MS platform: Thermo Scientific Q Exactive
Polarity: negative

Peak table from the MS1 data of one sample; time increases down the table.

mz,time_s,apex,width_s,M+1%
104.069,802,1.3e5,12,-
246.042,802,1.2e5,9,-
161.913,802,1.1e5,26,-
252.486,804,6.4e5,9,-
247.971,804,5.4e5,19,14
72.009,804,4.5e5,19,-
505.978,804,3.8e5,9,-
343.091,804,3.0e5,9,-
587.029,804,2.7e5,9,-
99.926,804,2.5e5,42,-
282.020,804,2.5e5,9,-
259.087,804,2.2e5,7,-
172.018,804,1.5e5,7,-
194.906,806,5.9e5,14,-
235.046,806,4.9e5,12,8
205.035,806,4.5e5,16,9
210.910,806,2.9e5,7,-
270.931,806,2.8e5,9,-
186.038,806,2.6e5,14,-
88.004,806,2.1e5,106,-
261.073,806,1.9e5,7,-
114.020,806,1.7e5,45,-
104.001,806,1.5e5,12,-
268.916,806,1.3e5,7,-
236.953,806,1.1e5,14,-
78.959,807,9.4e5,9,-
610.113,807,4.6e5,9,22
168.991,807,3.7e5,11,-
236.023,807,1.6e5,11,-
304.553,807,1.5e5,9,34
104.002,807,1.1e5,14,-
290.099,809,2.6e5,10,-
146.966,809,2.0e5,9,-
94.972,809,1.9e5,238,-
92.975,811,5.4e5,288,-
103.004,811,2.4e5,21,-
296.051,811,2.1e5,7,-
237.084,811,1.5e5,7,-
247.057,811,1.5e5,10,-
98.967,811,1.5e5,41,-
